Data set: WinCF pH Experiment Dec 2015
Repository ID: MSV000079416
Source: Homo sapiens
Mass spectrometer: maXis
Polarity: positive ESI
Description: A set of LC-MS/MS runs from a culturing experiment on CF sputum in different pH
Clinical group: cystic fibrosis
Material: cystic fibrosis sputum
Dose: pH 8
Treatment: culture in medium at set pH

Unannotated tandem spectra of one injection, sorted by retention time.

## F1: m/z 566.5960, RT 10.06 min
| m/z | rel. int. |
|---|---|
| 150.026 | 13 |
| 155.011 | 13 |
| 242.244 | 13 |
| 254.282 | 14 |
| 282.314 | 51 |
| 283.318 | 15 |
| 286.307 | 22 |
| 313.278 | 15 |
| 425.399 | 100 |
| 426.399 | 17 |
| 520.580 | 68 |
| 521.582 | 22 |
| 522.520 | 13 |
| 522.586 | 18 |
| 528.444 | 13 |
| 564.425 | 13 |
| 564.465 | 23 |
| 564.611 | 17 |

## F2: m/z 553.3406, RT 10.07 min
| m/z | rel. int. |
|---|---|
| 254.279 | 31 |
| 256.259 | 25 |
| 282.316 | 43 |
| 284.257 | 37 |
| 298.306 | 22 |
| 441.218 | 27 |
| 492.547 | 33 |
| 493.554 | 28 |
| 497.277 | 100 |
| 498.278 | 51 |
| 499.282 | 26 |
| 506.563 | 25 |
| 508.547 | 56 |
| 509.545 | 57 |
| 510.553 | 27 |
| 550.568 | 21 |
| 550.631 | 92 |
| 551.622 | 37 |

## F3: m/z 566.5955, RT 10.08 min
| m/z | rel. int. |
|---|---|
| 104.111 | 17 |
| 125.131 | 20 |
| 149.019 | 16 |
| 155.013 | 28 |
| 241.216 | 14 |
| 252.279 | 16 |
| 282.316 | 38 |
| 283.316 | 28 |
| 284.289 | 20 |
| 300.308 | 16 |
| 322.303 | 15 |
| 425.395 | 100 |
| 426.404 | 25 |
| 520.578 | 71 |
| 521.587 | 40 |
| 548.576 | 25 |
| 564.603 | 17 |
| 566.596 | 18 |

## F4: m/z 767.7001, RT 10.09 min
| m/z | rel. int. |
|---|---|
| 119.084 | 3 |
| 164.006 | 6 |
| 184.072 | 29 |
| 203.174 | 3 |
| 258.146 | 4 |
| 259.148 | 4 |
| 260.163 | 100 |
| 261.167 | 12 |
| 341.304 | 6 |
| 508.544 | 12 |
| 509.547 | 5 |
| 625.509 | 5 |
| 626.523 | 3 |
| 627.529 | 15 |
| 628.539 | 10 |
| 629.545 | 4 |
| 707.504 | 3 |
| 725.506 | 3 |

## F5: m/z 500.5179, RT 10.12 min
| m/z | rel. int. |
|---|---|
| 102.057 | 16 |
| 111.080 | 15 |
| 179.099 | 15 |
| 191.062 | 19 |
| 230.160 | 16 |
| 242.220 | 15 |
| 257.181 | 19 |
| 269.302 | 15 |
| 284.260 | 15 |
| 302.261 | 17 |
| 329.207 | 20 |
| 351.218 | 16 |
| 369.184 | 15 |
| 497.559 | 47 |
| 498.415 | 26 |
| 498.502 | 15 |
| 498.553 | 31 |
| 500.515 | 100 |

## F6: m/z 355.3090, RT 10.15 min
| m/z | rel. int. |
|---|---|
| 95.089 | 6 |
| 107.084 | 6 |
| 116.073 | 5 |
| 120.043 | 11 |
| 124.997 | 8 |
| 130.066 | 6 |
| 135.111 | 5 |
| 144.084 | 6 |
| 158.084 | 5 |
| 172.101 | 6 |
| 185.100 | 5 |
| 224.120 | 7 |
| 255.164 | 5 |
| 264.071 | 5 |
| 313.176 | 5 |
| 338.213 | 6 |
| 340.293 | 8 |
| 355.309 | 100 |

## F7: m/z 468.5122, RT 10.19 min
| m/z | rel. int. |
|---|---|
| 107.088 | 15 |
| 125.117 | 16 |
| 152.105 | 31 |
| 184.134 | 17 |
| 201.204 | 16 |
| 240.268 | 43 |
| 242.280 | 16 |
| 244.266 | 33 |
| 254.292 | 17 |
| 280.294 | 27 |
| 394.366 | 46 |
| 395.371 | 16 |
| 396.437 | 17 |
| 433.408 | 15 |
| 450.505 | 29 |
| 451.505 | 22 |
| 466.536 | 46 |
| 468.516 | 100 |

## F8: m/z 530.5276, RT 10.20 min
| m/z | rel. int. |
|---|---|
| 97.075 | 5 |
| 125.098 | 5 |
| 201.128 | 5 |
| 241.220 | 4 |
| 266.172 | 4 |
| 268.297 | 4 |
| 282.278 | 6 |
| 285.272 | 5 |
| 294.133 | 4 |
| 302.265 | 5 |
| 473.373 | 5 |
| 483.372 | 8 |
| 491.390 | 4 |
| 513.525 | 5 |
| 527.520 | 6 |
| 528.437 | 4 |
| 528.547 | 11 |
| 530.527 | 100 |

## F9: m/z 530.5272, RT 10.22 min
| m/z | rel. int. |
|---|---|
| 109.076 | 7 |
| 128.106 | 7 |
| 132.099 | 6 |
| 134.020 | 8 |
| 194.047 | 7 |
| 209.117 | 7 |
| 270.263 | 7 |
| 271.282 | 10 |
| 329.214 | 8 |
| 373.374 | 7 |
| 441.723 | 6 |
| 483.417 | 8 |
| 489.105 | 7 |
| 500.404 | 10 |
| 527.593 | 7 |
| 528.352 | 6 |
| 528.534 | 15 |
| 530.525 | 100 |

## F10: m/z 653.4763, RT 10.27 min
| m/z | rel. int. |
|---|---|
| 124.088 | 15 |
| 135.116 | 15 |
| 165.162 | 15 |
| 255.186 | 15 |
| 258.272 | 21 |
| 260.163 | 25 |
| 264.267 | 62 |
| 265.267 | 52 |
| 286.311 | 26 |
| 317.208 | 23 |
| 318.219 | 26 |
| 337.272 | 20 |
| 382.278 | 15 |
| 492.548 | 15 |
| 617.632 | 15 |
| 650.513 | 16 |
| 651.592 | 22 |
| 653.473 | 100 |

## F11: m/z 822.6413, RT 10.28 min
| m/z | rel. int. |
|---|---|
| 106.090 | 12 |
| 145.086 | 14 |
| 172.095 | 15 |
| 184.072 | 100 |
| 185.076 | 9 |
| 314.207 | 17 |
| 321.359 | 10 |
| 399.193 | 10 |
| 466.352 | 11 |
| 491.434 | 12 |
| 494.564 | 10 |
| 499.256 | 10 |
| 510.539 | 10 |
| 617.506 | 17 |
| 690.676 | 11 |
| 725.557 | 11 |
| 764.544 | 11 |
| 822.641 | 63 |

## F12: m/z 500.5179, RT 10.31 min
| m/z | rel. int. |
|---|---|
| 120.047 | 14 |
| 131.092 | 11 |
| 139.121 | 11 |
| 244.270 | 12 |
| 251.254 | 11 |
| 254.294 | 10 |
| 255.280 | 12 |
| 258.275 | 12 |
| 271.121 | 14 |
| 283.133 | 13 |
| 286.330 | 12 |
| 291.306 | 13 |
| 302.261 | 11 |
| 457.423 | 12 |
| 479.550 | 17 |
| 497.551 | 40 |
| 498.574 | 30 |
| 500.518 | 100 |

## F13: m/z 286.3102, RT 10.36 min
| m/z | rel. int. |
|---|---|
| 103.064 | 20 |
| 109.103 | 20 |
| 110.108 | 19 |
| 116.050 | 17 |
| 121.064 | 32 |
| 142.156 | 17 |
| 162.055 | 17 |
| 175.062 | 100 |
| 176.067 | 37 |
| 186.052 | 27 |
| 188.065 | 57 |
| 189.086 | 21 |
| 191.074 | 19 |
| 201.087 | 26 |
| 201.114 | 18 |
| 211.128 | 18 |
| 226.068 | 19 |
| 228.018 | 19 |

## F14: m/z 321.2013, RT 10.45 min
| m/z | rel. int. |
|---|---|
| 109.072 | 66 |
| 111.046 | 76 |
| 111.067 | 77 |
| 113.094 | 63 |
| 123.120 | 83 |
| 131.091 | 77 |
| 137.061 | 62 |
| 138.096 | 71 |
| 157.088 | 92 |
| 181.116 | 72 |
| 212.102 | 79 |
| 221.092 | 64 |
| 237.213 | 62 |
| 240.121 | 60 |
| 274.223 | 100 |
| 281.143 | 64 |
| 286.101 | 83 |
| 319.161 | 60 |

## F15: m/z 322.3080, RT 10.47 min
| m/z | rel. int. |
|---|---|
| 95.050 | 6 |
| 96.041 | 6 |
| 106.074 | 6 |
| 113.058 | 5 |
| 126.088 | 8 |
| 149.029 | 5 |
| 167.112 | 7 |
| 173.135 | 6 |
| 174.104 | 7 |
| 190.036 | 9 |
| 199.148 | 6 |
| 201.175 | 11 |
| 203.063 | 7 |
| 217.146 | 6 |
| 235.133 | 6 |
| 281.136 | 6 |
| 281.160 | 8 |
| 322.308 | 100 |

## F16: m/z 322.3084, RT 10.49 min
| m/z | rel. int. |
|---|---|
| 110.058 | 5 |
| 128.054 | 5 |
| 148.075 | 6 |
| 161.102 | 9 |
| 163.148 | 6 |
| 172.036 | 8 |
| 184.211 | 10 |
| 184.984 | 7 |
| 220.112 | 9 |
| 239.100 | 9 |
| 240.137 | 7 |
| 253.199 | 9 |
| 274.259 | 7 |
| 280.297 | 8 |
| 293.135 | 6 |
| 308.134 | 7 |
| 320.166 | 6 |
| 322.308 | 100 |

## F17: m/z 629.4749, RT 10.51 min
| m/z | rel. int. |
|---|---|
| 122.098 | 12 |
| 123.091 | 14 |
| 124.087 | 24 |
| 125.080 | 14 |
| 125.111 | 10 |
| 189.116 | 11 |
| 264.267 | 23 |
| 283.321 | 10 |
| 313.272 | 23 |
| 317.200 | 16 |
| 339.296 | 11 |
| 375.256 | 11 |
| 508.544 | 23 |
| 509.544 | 22 |
| 626.663 | 14 |
| 627.452 | 15 |
| 627.496 | 18 |
| 629.475 | 100 |

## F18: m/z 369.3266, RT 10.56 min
| m/z | rel. int. |
|---|---|
| 102.133 | 8 |
| 105.071 | 6 |
| 113.062 | 6 |
| 120.047 | 8 |
| 159.115 | 6 |
| 169.192 | 10 |
| 172.098 | 7 |
| 186.132 | 7 |
| 213.108 | 6 |
| 254.000 | 6 |
| 271.167 | 6 |
| 284.302 | 8 |
| 289.288 | 6 |
| 323.261 | 7 |
| 324.322 | 27 |
| 325.326 | 10 |
| 366.367 | 7 |
| 369.324 | 100 |

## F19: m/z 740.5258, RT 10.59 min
| m/z | rel. int. |
|---|---|
| 120.963 | 11 |
| 164.006 | 38 |
| 184.071 | 17 |
| 232.134 | 15 |
| 260.163 | 100 |
| 261.168 | 17 |
| 438.499 | 7 |
| 480.514 | 18 |
| 481.514 | 11 |
| 597.479 | 13 |
| 598.486 | 9 |
| 599.494 | 7 |
| 601.510 | 10 |
| 602.527 | 7 |
| 696.460 | 8 |
| 698.482 | 7 |
| 738.504 | 10 |
| 740.520 | 14 |

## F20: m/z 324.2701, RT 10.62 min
| m/z | rel. int. |
|---|---|
| 99.016 | 9 |
| 100.023 | 15 |
| 101.038 | 10 |
| 110.098 | 9 |
| 111.084 | 12 |
| 116.054 | 25 |
| 149.025 | 10 |
| 171.088 | 9 |
| 184.045 | 11 |
| 186.220 | 9 |
| 190.034 | 10 |
| 193.151 | 9 |
| 215.115 | 9 |
| 277.224 | 9 |
| 280.314 | 12 |
| 322.287 | 10 |
| 322.311 | 10 |
| 324.271 | 100 |

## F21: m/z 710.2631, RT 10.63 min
| m/z | rel. int. |
|---|---|
| 184.071 | 26 |
| 185.072 | 11 |
| 202.045 | 10 |
| 260.160 | 18 |
| 286.307 | 12 |
| 295.143 | 9 |
| 313.162 | 9 |
| 316.209 | 11 |
| 361.316 | 8 |
| 666.013 | 8 |
| 667.241 | 100 |
| 668.244 | 44 |
| 669.234 | 60 |
| 670.241 | 9 |
| 671.241 | 8 |
| 672.291 | 10 |
| 706.515 | 14 |
| 707.500 | 10 |

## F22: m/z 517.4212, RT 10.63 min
| m/z | rel. int. |
|---|---|
| 138.099 | 33 |
| 174.057 | 35 |
| 196.102 | 35 |
| 211.102 | 39 |
| 237.218 | 35 |
| 254.292 | 33 |
| 262.249 | 60 |
| 270.310 | 37 |
| 279.280 | 46 |
| 337.201 | 38 |
| 360.187 | 36 |
| 421.341 | 34 |
| 477.312 | 38 |
| 514.415 | 45 |
| 515.368 | 46 |
| 515.448 | 100 |
| 515.536 | 89 |
| 517.422 | 49 |

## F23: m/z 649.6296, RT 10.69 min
| m/z | rel. int. |
|---|---|
| 95.087 | 4 |
| 107.088 | 5 |
| 165.165 | 6 |
| 166.095 | 7 |
| 170.163 | 4 |
| 252.266 | 14 |
| 253.275 | 6 |
| 257.074 | 6 |
| 264.267 | 100 |
| 265.270 | 12 |
| 282.278 | 23 |
| 283.281 | 9 |
| 286.305 | 7 |
| 339.287 | 6 |
| 439.511 | 8 |
| 646.490 | 5 |
| 646.627 | 7 |
| 647.476 | 4 |

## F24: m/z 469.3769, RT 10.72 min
| m/z | rel. int. |
|---|---|
| 184.209 | 22 |
| 202.116 | 22 |
| 227.267 | 23 |
| 228.992 | 17 |
| 240.266 | 23 |
| 244.259 | 100 |
| 254.249 | 27 |
| 254.277 | 22 |
| 258.278 | 22 |
| 268.296 | 22 |
| 288.181 | 19 |
| 298.314 | 17 |
| 346.185 | 18 |
| 451.522 | 20 |
| 466.400 | 17 |
| 466.533 | 30 |
| 467.414 | 19 |
| 467.535 | 43 |

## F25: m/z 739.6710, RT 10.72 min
| m/z | rel. int. |
|---|---|
| 120.968 | 2 |
| 131.114 | 2 |
| 132.102 | 3 |
| 164.007 | 13 |
| 184.067 | 3 |
| 185.077 | 2 |
| 186.080 | 2 |
| 232.129 | 5 |
| 258.144 | 5 |
| 260.163 | 100 |
| 261.167 | 20 |
| 262.167 | 4 |
| 480.511 | 10 |
| 481.516 | 5 |
| 599.502 | 3 |
| 602.515 | 3 |
| 607.400 | 2 |
| 695.467 | 4 |

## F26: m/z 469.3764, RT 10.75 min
| m/z | rel. int. |
|---|---|
| 104.972 | 38 |
| 151.109 | 23 |
| 203.185 | 26 |
| 226.176 | 23 |
| 240.266 | 33 |
| 241.275 | 36 |
| 244.263 | 100 |
| 254.283 | 37 |
| 268.203 | 30 |
| 281.147 | 22 |
| 287.170 | 41 |
| 288.234 | 29 |
| 429.323 | 29 |
| 450.503 | 30 |
| 451.508 | 29 |
| 454.452 | 24 |
| 466.530 | 52 |
| 467.541 | 81 |

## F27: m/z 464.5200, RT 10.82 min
| m/z | rel. int. |
|---|---|
| 108.082 | 15 |
| 169.093 | 13 |
| 171.137 | 14 |
| 174.995 | 12 |
| 177.086 | 11 |
| 207.175 | 13 |
| 216.105 | 12 |
| 242.249 | 11 |
| 242.280 | 21 |
| 254.286 | 13 |
| 296.302 | 14 |
| 308.337 | 14 |
| 377.261 | 12 |
| 415.312 | 13 |
| 420.404 | 14 |
| 462.428 | 18 |
| 462.463 | 11 |
| 464.515 | 100 |

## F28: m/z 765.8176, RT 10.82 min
| m/z | rel. int. |
|---|---|
| 164.007 | 16 |
| 184.071 | 27 |
| 185.081 | 6 |
| 186.075 | 6 |
| 223.065 | 5 |
| 260.163 | 73 |
| 261.167 | 12 |
| 286.177 | 7 |
| 288.197 | 39 |
| 356.079 | 7 |
| 372.103 | 5 |
| 480.514 | 100 |
| 481.519 | 36 |
| 508.547 | 6 |
| 624.514 | 7 |
| 625.531 | 5 |
| 627.542 | 6 |
| 628.541 | 8 |

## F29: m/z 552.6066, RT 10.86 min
| m/z | rel. int. |
|---|---|
| 252.269 | 21 |
| 254.281 | 77 |
| 255.289 | 31 |
| 264.269 | 85 |
| 268.296 | 23 |
| 282.276 | 31 |
| 282.315 | 100 |
| 283.317 | 17 |
| 284.318 | 15 |
| 311.298 | 26 |
| 312.293 | 16 |
| 464.517 | 23 |
| 492.543 | 21 |
| 506.574 | 18 |
| 508.545 | 25 |
| 532.543 | 15 |
| 550.627 | 86 |
| 552.610 | 36 |

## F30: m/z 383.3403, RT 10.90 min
| m/z | rel. int. |
|---|---|
| 120.981 | 5 |
| 130.119 | 6 |
| 136.086 | 8 |
| 139.108 | 5 |
| 149.098 | 5 |
| 158.076 | 7 |
| 164.147 | 5 |
| 171.088 | 5 |
| 185.100 | 6 |
| 202.135 | 5 |
| 214.250 | 5 |
| 226.247 | 7 |
| 254.285 | 6 |
| 267.263 | 6 |
| 275.153 | 7 |
| 324.328 | 8 |
| 380.383 | 5 |
| 383.343 | 100 |

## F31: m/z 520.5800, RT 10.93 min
| m/z | rel. int. |
|---|---|
| 124.086 | 8 |
| 127.080 | 9 |
| 135.080 | 8 |
| 250.254 | 15 |
| 252.264 | 10 |
| 264.270 | 12 |
| 270.314 | 19 |
| 282.309 | 9 |
| 286.312 | 10 |
| 322.346 | 12 |
| 424.409 | 8 |
| 464.518 | 12 |
| 480.512 | 38 |
| 481.520 | 30 |
| 482.521 | 11 |
| 506.533 | 18 |
| 518.550 | 18 |
| 520.579 | 100 |

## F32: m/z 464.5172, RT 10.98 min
| m/z | rel. int. |
|---|---|
| 111.124 | 17 |
| 139.152 | 17 |
| 189.012 | 14 |
| 193.120 | 16 |
| 221.071 | 14 |
| 227.175 | 14 |
| 228.240 | 15 |
| 235.093 | 14 |
| 242.287 | 14 |
| 250.108 | 14 |
| 255.210 | 13 |
| 270.284 | 18 |
| 272.255 | 27 |
| 273.253 | 14 |
| 301.122 | 16 |
| 450.443 | 14 |
| 462.353 | 42 |
| 464.517 | 100 |

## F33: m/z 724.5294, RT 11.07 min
| m/z | rel. int. |
|---|---|
| 107.083 | 16 |
| 109.102 | 19 |
| 149.141 | 12 |
| 184.071 | 24 |
| 203.175 | 14 |
| 266.282 | 13 |
| 330.273 | 12 |
| 337.265 | 13 |
| 361.271 | 100 |
| 362.278 | 17 |
| 364.260 | 11 |
| 365.256 | 14 |
| 583.527 | 18 |
| 627.531 | 11 |
| 628.539 | 11 |
| 666.482 | 26 |
| 667.494 | 12 |
| 722.666 | 20 |

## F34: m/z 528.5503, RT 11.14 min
| m/z | rel. int. |
|---|---|
| 124.093 | 10 |
| 177.101 | 9 |
| 221.154 | 9 |
| 226.250 | 9 |
| 242.224 | 9 |
| 254.284 | 19 |
| 256.305 | 9 |
| 260.158 | 11 |
| 282.319 | 18 |
| 283.312 | 14 |
| 287.317 | 13 |
| 319.061 | 9 |
| 427.340 | 9 |
| 507.573 | 10 |
| 525.583 | 26 |
| 526.528 | 15 |
| 526.582 | 22 |
| 528.551 | 100 |

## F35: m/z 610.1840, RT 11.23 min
| m/z | rel. int. |
|---|---|
| 147.065 | 10 |
| 149.044 | 26 |
| 167.056 | 7 |
| 221.084 | 8 |
| 222.081 | 10 |
| 239.093 | 26 |
| 240.095 | 11 |
| 266.998 | 12 |
| 281.049 | 11 |
| 282.311 | 14 |
| 285.007 | 15 |
| 299.058 | 31 |
| 300.057 | 8 |
| 355.068 | 100 |
| 356.072 | 26 |
| 357.067 | 15 |
| 418.993 | 10 |
| 419.992 | 11 |

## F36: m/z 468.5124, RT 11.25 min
| m/z | rel. int. |
|---|---|
| 196.206 | 5 |
| 226.250 | 8 |
| 231.253 | 5 |
| 240.269 | 22 |
| 244.264 | 15 |
| 254.282 | 13 |
| 257.146 | 6 |
| 258.279 | 14 |
| 268.295 | 6 |
| 272.297 | 7 |
| 286.307 | 10 |
| 287.172 | 10 |
| 313.260 | 5 |
| 450.501 | 9 |
| 451.506 | 7 |
| 465.534 | 8 |
| 466.532 | 100 |
| 468.513 | 82 |

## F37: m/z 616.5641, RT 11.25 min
| m/z | rel. int. |
|---|---|
| 113.920 | 9 |
| 123.144 | 9 |
| 150.048 | 9 |
| 233.119 | 10 |
| 260.158 | 16 |
| 262.262 | 9 |
| 262.297 | 11 |
| 288.021 | 9 |
| 301.062 | 9 |
| 325.318 | 11 |
| 356.067 | 13 |
| 358.067 | 10 |
| 561.511 | 11 |
| 613.477 | 17 |
| 613.580 | 14 |
| 613.648 | 14 |
| 614.559 | 14 |
| 616.563 | 100 |

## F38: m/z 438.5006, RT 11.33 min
| m/z | rel. int. |
|---|---|
| 97.100 | 7 |
| 111.082 | 9 |
| 197.189 | 8 |
| 235.136 | 8 |
| 242.296 | 8 |
| 244.267 | 8 |
| 270.274 | 12 |
| 281.296 | 8 |
| 285.298 | 8 |
| 309.210 | 8 |
| 312.331 | 11 |
| 352.397 | 9 |
| 421.346 | 8 |
| 433.477 | 7 |
| 434.653 | 7 |
| 436.314 | 7 |
| 436.478 | 16 |
| 438.502 | 100 |

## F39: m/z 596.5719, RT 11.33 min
| m/z | rel. int. |
|---|---|
| 123.085 | 11 |
| 125.138 | 10 |
| 190.168 | 10 |
| 212.093 | 33 |
| 252.270 | 25 |
| 254.285 | 29 |
| 264.267 | 100 |
| 265.267 | 45 |
| 270.276 | 11 |
| 282.279 | 41 |
| 282.318 | 10 |
| 286.304 | 21 |
| 292.307 | 16 |
| 310.304 | 16 |
| 311.291 | 23 |
| 313.281 | 14 |
| 493.554 | 11 |
| 594.642 | 11 |

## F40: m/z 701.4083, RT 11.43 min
| m/z | rel. int. |
|---|---|
| 125.135 | 3 |
| 132.108 | 3 |
| 141.162 | 4 |
| 162.997 | 5 |
| 165.164 | 3 |
| 167.101 | 3 |
| 168.038 | 3 |
| 183.869 | 5 |
| 184.071 | 100 |
| 185.074 | 7 |
| 211.087 | 4 |
| 364.303 | 3 |
| 461.283 | 3 |
| 476.356 | 3 |
| 561.518 | 4 |
| 562.516 | 3 |
| 685.419 | 4 |
| 701.407 | 23 |

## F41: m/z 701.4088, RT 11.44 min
| m/z | rel. int. |
|---|---|
| 118.086 | 5 |
| 121.099 | 5 |
| 134.998 | 4 |
| 161.966 | 4 |
| 162.998 | 6 |
| 184.072 | 100 |
| 185.075 | 5 |
| 193.076 | 5 |
| 269.144 | 4 |
| 297.761 | 7 |
| 301.135 | 5 |
| 365.256 | 4 |
| 552.334 | 5 |
| 561.518 | 7 |
| 562.523 | 5 |
| 645.344 | 4 |
| 686.470 | 5 |
| 701.408 | 62 |

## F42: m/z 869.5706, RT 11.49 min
| m/z | rel. int. |
|---|---|
| 125.080 | 4 |
| 150.067 | 10 |
| 165.113 | 10 |
| 166.099 | 5 |
| 203.120 | 4 |
| 204.116 | 4 |
| 204.137 | 4 |
| 205.105 | 12 |
| 205.140 | 4 |
| 206.111 | 4 |
| 206.131 | 10 |
| 207.123 | 100 |
| 208.109 | 22 |
| 209.105 | 23 |
| 210.107 | 8 |
| 211.099 | 4 |
| 589.498 | 3 |
| 685.431 | 12 |

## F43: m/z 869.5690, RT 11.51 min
| m/z | rel. int. |
|---|---|
| 104.134 | 6 |
| 149.068 | 11 |
| 150.066 | 18 |
| 164.093 | 4 |
| 165.110 | 16 |
| 166.095 | 7 |
| 204.126 | 5 |
| 205.077 | 4 |
| 206.097 | 4 |
| 206.127 | 5 |
| 207.123 | 100 |
| 207.176 | 7 |
| 208.105 | 44 |
| 209.105 | 60 |
| 210.114 | 6 |
| 465.224 | 4 |
| 669.725 | 5 |
| 686.437 | 5 |

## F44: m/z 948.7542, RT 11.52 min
| m/z | rel. int. |
|---|---|
| 142.941 | 12 |
| 208.890 | 13 |
| 245.110 | 10 |
| 268.118 | 14 |
| 282.197 | 13 |
| 284.909 | 12 |
| 285.127 | 11 |
| 286.182 | 13 |
| 288.126 | 13 |
| 288.194 | 27 |
| 290.168 | 11 |
| 291.014 | 14 |
| 381.791 | 14 |
| 607.398 | 11 |
| 608.389 | 11 |
| 663.451 | 100 |
| 664.455 | 39 |
| 665.471 | 17 |

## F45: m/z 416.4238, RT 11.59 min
| m/z | rel. int. |
|---|---|
| 123.087 | 14 |
| 142.160 | 14 |
| 149.132 | 10 |
| 161.065 | 13 |
| 184.074 | 10 |
| 215.147 | 12 |
| 221.184 | 10 |
| 233.116 | 13 |
| 255.126 | 10 |
| 264.268 | 11 |
| 267.117 | 10 |
| 268.040 | 10 |
| 299.111 | 10 |
| 302.175 | 13 |
| 312.097 | 11 |
| 397.233 | 11 |
| 414.287 | 10 |
| 416.424 | 100 |

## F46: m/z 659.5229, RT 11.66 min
| m/z | rel. int. |
|---|---|
| 101.061 | 19 |
| 118.086 | 19 |
| 122.072 | 17 |
| 124.087 | 31 |
| 216.925 | 19 |
| 256.964 | 22 |
| 264.271 | 21 |
| 361.270 | 22 |
| 377.267 | 43 |
| 433.207 | 18 |
| 466.541 | 20 |
| 510.548 | 25 |
| 521.456 | 22 |
| 607.386 | 22 |
| 656.615 | 18 |
| 657.577 | 25 |
| 657.719 | 17 |
| 659.519 | 100 |

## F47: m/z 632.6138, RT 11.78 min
| m/z | rel. int. |
|---|---|
| 109.076 | 22 |
| 124.086 | 29 |
| 139.150 | 26 |
| 211.083 | 20 |
| 252.257 | 29 |
| 264.260 | 20 |
| 268.298 | 30 |
| 270.310 | 19 |
| 326.284 | 22 |
| 339.262 | 21 |
| 466.534 | 33 |
| 520.700 | 20 |
| 561.497 | 24 |
| 575.493 | 21 |
| 616.599 | 20 |
| 629.478 | 21 |
| 630.595 | 22 |
| 632.607 | 100 |

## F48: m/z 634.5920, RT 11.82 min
| m/z | rel. int. |
|---|---|
| 105.071 | 16 |
| 156.061 | 15 |
| 190.173 | 14 |
| 265.144 | 13 |
| 268.297 | 16 |
| 279.136 | 12 |
| 283.250 | 18 |
| 286.309 | 24 |
| 287.312 | 13 |
| 296.329 | 16 |
| 321.248 | 14 |
| 368.359 | 13 |
| 380.328 | 18 |
| 394.966 | 13 |
| 522.557 | 16 |
| 616.643 | 15 |
| 632.610 | 69 |
| 634.589 | 100 |

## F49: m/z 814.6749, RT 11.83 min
| m/z | rel. int. |
|---|---|
| 184.072 | 100 |
| 245.262 | 16 |
| 260.170 | 16 |
| 261.168 | 18 |
| 264.269 | 58 |
| 282.277 | 17 |
| 283.280 | 16 |
| 370.384 | 18 |
| 466.530 | 27 |
| 604.618 | 23 |
| 616.599 | 28 |
| 617.609 | 42 |
| 618.610 | 35 |
| 634.614 | 21 |
| 635.623 | 25 |
| 756.548 | 26 |
| 797.660 | 16 |
| 810.602 | 18 |

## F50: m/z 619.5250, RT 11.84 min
| m/z | rel. int. |
|---|---|
| 120.084 | 12 |
| 137.133 | 13 |
| 264.266 | 22 |
| 313.179 | 11 |
| 314.115 | 12 |
| 321.280 | 12 |
| 335.338 | 11 |
| 359.195 | 12 |
| 468.531 | 15 |
| 557.496 | 13 |
| 559.505 | 12 |
| 560.512 | 14 |
| 562.525 | 11 |
| 581.551 | 15 |
| 616.577 | 13 |
| 617.469 | 14 |
| 617.534 | 14 |
| 619.528 | 100 |

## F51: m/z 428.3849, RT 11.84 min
| m/z | rel. int. |
|---|---|
| 106.066 | 16 |
| 120.040 | 13 |
| 123.116 | 16 |
| 144.079 | 10 |
| 203.072 | 11 |
| 255.119 | 10 |
| 282.324 | 11 |
| 297.335 | 11 |
| 323.193 | 13 |
| 333.313 | 13 |
| 341.140 | 13 |
| 368.183 | 12 |
| 383.245 | 12 |
| 392.346 | 11 |
| 413.372 | 12 |
| 425.451 | 12 |
| 426.466 | 10 |
| 428.388 | 100 |

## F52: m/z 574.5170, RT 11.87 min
| m/z | rel. int. |
|---|---|
| 91.058 | 9 |
| 149.131 | 10 |
| 151.067 | 11 |
| 209.136 | 9 |
| 243.249 | 9 |
| 247.193 | 8 |
| 252.266 | 10 |
| 256.257 | 9 |
| 280.271 | 17 |
| 291.248 | 10 |
| 301.139 | 9 |
| 310.308 | 10 |
| 311.166 | 12 |
| 311.290 | 11 |
| 529.354 | 10 |
| 536.570 | 25 |
| 572.560 | 17 |
| 574.515 | 100 |

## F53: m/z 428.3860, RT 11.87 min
| m/z | rel. int. |
|---|---|
| 100.076 | 14 |
| 104.075 | 12 |
| 113.132 | 11 |
| 118.084 | 12 |
| 139.107 | 11 |
| 148.978 | 11 |
| 150.136 | 11 |
| 158.151 | 13 |
| 173.077 | 11 |
| 213.177 | 13 |
| 249.144 | 13 |
| 267.288 | 12 |
| 295.153 | 12 |
| 313.337 | 15 |
| 322.175 | 12 |
| 344.227 | 12 |
| 410.385 | 11 |
| 428.385 | 100 |

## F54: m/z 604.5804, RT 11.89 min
| m/z | rel. int. |
|---|---|
| 132.099 | 13 |
| 138.106 | 12 |
| 150.102 | 12 |
| 151.139 | 11 |
| 153.110 | 11 |
| 166.104 | 16 |
| 198.988 | 12 |
| 251.122 | 12 |
| 255.097 | 11 |
| 258.276 | 17 |
| 265.258 | 11 |
| 282.307 | 11 |
| 284.298 | 18 |
| 335.109 | 11 |
| 336.315 | 14 |
| 494.520 | 12 |
| 540.449 | 14 |
| 604.581 | 100 |

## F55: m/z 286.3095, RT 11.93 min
| m/z | rel. int. |
|---|---|
| 129.069 | 21 |
| 146.065 | 28 |
| 147.067 | 21 |
| 151.141 | 17 |
| 156.056 | 26 |
| 175.063 | 100 |
| 176.066 | 21 |
| 186.056 | 40 |
| 186.107 | 18 |
| 187.107 | 21 |
| 188.071 | 68 |
| 199.117 | 19 |
| 211.090 | 18 |
| 212.021 | 18 |
| 214.072 | 19 |
| 240.131 | 19 |
| 243.159 | 22 |
| 284.161 | 17 |

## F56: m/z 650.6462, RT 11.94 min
| m/z | rel. int. |
|---|---|
| 252.266 | 23 |
| 264.152 | 12 |
| 264.266 | 100 |
| 265.268 | 26 |
| 266.286 | 17 |
| 269.298 | 12 |
| 282.276 | 31 |
| 283.274 | 19 |
| 467.534 | 15 |
| 520.687 | 12 |
| 536.578 | 20 |
| 539.587 | 14 |
| 572.122 | 12 |
| 578.344 | 13 |
| 614.610 | 16 |
| 647.549 | 20 |
| 647.645 | 18 |
| 648.629 | 27 |

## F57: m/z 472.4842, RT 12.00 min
| m/z | rel. int. |
|---|---|
| 112.081 | 9 |
| 116.047 | 9 |
| 135.000 | 8 |
| 219.066 | 9 |
| 229.235 | 8 |
| 231.247 | 9 |
| 244.301 | 9 |
| 265.212 | 9 |
| 284.144 | 8 |
| 287.306 | 8 |
| 335.195 | 8 |
| 391.292 | 9 |
| 429.355 | 8 |
| 469.443 | 8 |
| 469.540 | 60 |
| 470.516 | 10 |
| 470.550 | 36 |
| 472.486 | 100 |

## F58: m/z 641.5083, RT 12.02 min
| m/z | rel. int. |
|---|---|
| 112.113 | 7 |
| 124.085 | 7 |
| 132.107 | 9 |
| 137.128 | 8 |
| 205.105 | 8 |
| 240.235 | 8 |
| 274.015 | 8 |
| 284.280 | 8 |
| 286.316 | 8 |
| 311.301 | 7 |
| 348.192 | 8 |
| 373.308 | 7 |
| 466.536 | 17 |
| 521.584 | 9 |
| 553.305 | 8 |
| 575.511 | 8 |
| 639.523 | 7 |
| 641.513 | 100 |

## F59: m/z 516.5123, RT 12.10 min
| m/z | rel. int. |
|---|---|
| 132.099 | 17 |
| 162.093 | 13 |
| 166.098 | 15 |
| 167.092 | 12 |
| 254.293 | 13 |
| 262.250 | 13 |
| 270.320 | 15 |
| 285.027 | 12 |
| 294.304 | 14 |
| 343.222 | 13 |
| 371.189 | 13 |
| 467.272 | 12 |
| 472.439 | 16 |
| 495.557 | 19 |
| 500.475 | 12 |
| 513.570 | 24 |
| 514.535 | 100 |
| 516.515 | 34 |

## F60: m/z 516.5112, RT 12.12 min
| m/z | rel. int. |
|---|---|
| 112.111 | 17 |
| 123.078 | 25 |
| 124.119 | 14 |
| 162.095 | 16 |
| 191.172 | 13 |
| 208.103 | 14 |
| 211.103 | 21 |
| 214.247 | 15 |
| 254.069 | 19 |
| 264.265 | 14 |
| 270.320 | 14 |
| 286.333 | 13 |
| 387.206 | 17 |
| 430.378 | 14 |
| 513.572 | 55 |
| 514.208 | 15 |
| 514.532 | 100 |
| 516.510 | 48 |

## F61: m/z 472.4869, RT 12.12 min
| m/z | rel. int. |
|---|---|
| 118.088 | 4 |
| 148.979 | 4 |
| 151.038 | 4 |
| 167.073 | 4 |
| 189.122 | 4 |
| 200.086 | 4 |
| 210.772 | 4 |
| 242.286 | 4 |
| 249.135 | 4 |
| 255.284 | 4 |
| 258.278 | 4 |
| 270.294 | 4 |
| 303.181 | 4 |
| 319.274 | 4 |
| 410.432 | 4 |
| 469.542 | 25 |
| 470.542 | 11 |
| 472.487 | 100 |

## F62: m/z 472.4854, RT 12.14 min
| m/z | rel. int. |
|---|---|
| 149.129 | 6 |
| 169.044 | 5 |
| 191.180 | 7 |
| 227.028 | 7 |
| 232.209 | 6 |
| 254.262 | 6 |
| 255.296 | 5 |
| 271.114 | 5 |
| 327.178 | 5 |
| 369.213 | 6 |
| 378.105 | 5 |
| 413.226 | 5 |
| 469.542 | 26 |
| 470.309 | 7 |
| 470.427 | 5 |
| 470.528 | 7 |
| 470.535 | 5 |
| 472.484 | 100 |

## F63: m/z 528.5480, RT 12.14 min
| m/z | rel. int. |
|---|---|
| 117.086 | 7 |
| 140.907 | 7 |
| 215.138 | 8 |
| 254.280 | 13 |
| 267.259 | 7 |
| 282.320 | 12 |
| 283.316 | 11 |
| 301.325 | 8 |
| 304.268 | 8 |
| 480.534 | 7 |
| 481.175 | 7 |
| 499.486 | 7 |
| 523.529 | 7 |
| 525.603 | 82 |
| 525.675 | 8 |
| 526.533 | 16 |
| 526.596 | 21 |
| 528.546 | 100 |

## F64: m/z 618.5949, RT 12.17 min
| m/z | rel. int. |
|---|---|
| 124.086 | 23 |
| 125.073 | 13 |
| 126.079 | 10 |
| 128.079 | 12 |
| 153.102 | 11 |
| 177.115 | 11 |
| 252.270 | 12 |
| 284.285 | 14 |
| 298.306 | 16 |
| 338.291 | 11 |
| 340.288 | 12 |
| 356.318 | 11 |
| 445.440 | 11 |
| 572.397 | 11 |
| 615.491 | 25 |
| 616.498 | 28 |
| 616.577 | 20 |
| 618.594 | 100 |

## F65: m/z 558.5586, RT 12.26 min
| m/z | rel. int. |
|---|---|
| 142.097 | 9 |
| 221.116 | 9 |
| 255.288 | 14 |
| 275.262 | 11 |
| 282.268 | 13 |
| 283.338 | 9 |
| 319.267 | 10 |
| 321.053 | 10 |
| 331.241 | 11 |
| 486.362 | 10 |
| 494.171 | 10 |
| 513.437 | 9 |
| 529.511 | 9 |
| 531.535 | 10 |
| 555.330 | 9 |
| 555.552 | 14 |
| 556.565 | 12 |
| 558.557 | 100 |

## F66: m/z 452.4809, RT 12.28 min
| m/z | rel. int. |
|---|---|
| 125.025 | 6 |
| 135.093 | 5 |
| 149.136 | 5 |
| 197.186 | 6 |
| 211.209 | 7 |
| 226.255 | 12 |
| 228.233 | 6 |
| 230.237 | 8 |
| 242.288 | 7 |
| 254.284 | 14 |
| 256.258 | 8 |
| 286.300 | 5 |
| 296.319 | 5 |
| 301.133 | 5 |
| 336.191 | 5 |
| 406.411 | 5 |
| 437.493 | 12 |
| 452.485 | 100 |

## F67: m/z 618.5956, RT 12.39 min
| m/z | rel. int. |
|---|---|
| 121.106 | 15 |
| 147.121 | 16 |
| 159.112 | 13 |
| 166.096 | 21 |
| 249.147 | 28 |
| 250.259 | 16 |
| 264.264 | 14 |
| 266.245 | 14 |
| 338.339 | 16 |
| 395.222 | 14 |
| 452.485 | 14 |
| 554.566 | 17 |
| 557.487 | 19 |
| 615.503 | 24 |
| 615.649 | 15 |
| 616.484 | 25 |
| 616.573 | 16 |
| 618.596 | 100 |

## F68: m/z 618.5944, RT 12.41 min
| m/z | rel. int. |
|---|---|
| 111.120 | 13 |
| 124.046 | 13 |
| 131.088 | 15 |
| 143.110 | 13 |
| 166.094 | 21 |
| 217.140 | 12 |
| 260.161 | 13 |
| 264.268 | 17 |
| 265.274 | 16 |
| 279.958 | 13 |
| 304.918 | 13 |
| 338.348 | 13 |
| 361.350 | 12 |
| 507.221 | 15 |
| 559.506 | 18 |
| 615.509 | 13 |
| 616.644 | 17 |
| 618.594 | 100 |

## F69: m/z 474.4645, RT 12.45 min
| m/z | rel. int. |
|---|---|
| 95.086 | 5 |
| 124.090 | 5 |
| 149.129 | 4 |
| 176.059 | 4 |
| 189.106 | 4 |
| 231.066 | 4 |
| 256.270 | 3 |
| 268.050 | 4 |
| 325.212 | 4 |
| 378.439 | 4 |
| 383.670 | 3 |
| 411.371 | 4 |
| 447.357 | 5 |
| 459.220 | 4 |
| 468.829 | 3 |
| 471.735 | 3 |
| 472.487 | 100 |
| 474.470 | 12 |

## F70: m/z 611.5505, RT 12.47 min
| m/z | rel. int. |
|---|---|
| 125.094 | 15 |
| 166.099 | 14 |
| 200.202 | 14 |
| 217.103 | 15 |
| 251.253 | 29 |
| 260.162 | 16 |
| 264.265 | 29 |
| 265.267 | 20 |
| 282.313 | 37 |
| 309.172 | 16 |
| 482.527 | 16 |
| 488.404 | 15 |
| 492.546 | 18 |
| 520.581 | 20 |
| 538.608 | 14 |
| 555.605 | 15 |
| 609.550 | 16 |
| 611.555 | 100 |

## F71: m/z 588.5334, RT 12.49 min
| m/z | rel. int. |
|---|---|
| 105.067 | 7 |
| 136.088 | 6 |
| 171.028 | 7 |
| 236.956 | 6 |
| 307.308 | 23 |
| 308.294 | 33 |
| 309.299 | 20 |
| 325.321 | 10 |
| 326.323 | 11 |
| 478.251 | 6 |
| 545.583 | 6 |
| 568.577 | 10 |
| 585.528 | 10 |
| 585.616 | 8 |
| 586.539 | 16 |
| 586.580 | 14 |
| 586.617 | 9 |
| 588.534 | 100 |

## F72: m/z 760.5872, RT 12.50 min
| m/z | rel. int. |
|---|---|
| 136.123 | 7 |
| 143.113 | 5 |
| 146.977 | 5 |
| 162.994 | 5 |
| 184.042 | 6 |
| 184.073 | 100 |
| 184.100 | 5 |
| 185.080 | 9 |
| 226.954 | 5 |
| 279.091 | 6 |
| 368.352 | 5 |
| 503.366 | 5 |
| 619.507 | 5 |
| 620.553 | 6 |
| 692.591 | 5 |
| 701.632 | 5 |
| 758.563 | 5 |
| 760.591 | 12 |

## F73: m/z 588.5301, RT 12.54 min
| m/z | rel. int. |
|---|---|
| 97.078 | 4 |
| 121.066 | 4 |
| 139.084 | 4 |
| 225.168 | 5 |
| 307.309 | 11 |
| 308.293 | 32 |
| 309.294 | 6 |
| 319.213 | 5 |
| 325.318 | 25 |
| 326.326 | 5 |
| 469.331 | 4 |
| 471.413 | 4 |
| 529.486 | 5 |
| 585.532 | 7 |
| 586.436 | 4 |
| 586.537 | 16 |
| 586.599 | 7 |
| 588.530 | 100 |

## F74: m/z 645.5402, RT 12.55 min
| m/z | rel. int. |
|---|---|
| 123.091 | 25 |
| 124.086 | 59 |
| 181.191 | 26 |
| 238.248 | 25 |
| 264.268 | 50 |
| 269.281 | 27 |
| 280.276 | 25 |
| 280.303 | 31 |
| 309.261 | 25 |
| 341.303 | 39 |
| 352.407 | 25 |
| 389.312 | 28 |
| 501.518 | 26 |
| 586.522 | 32 |
| 588.525 | 32 |
| 630.577 | 23 |
| 643.623 | 30 |
| 645.541 | 100 |
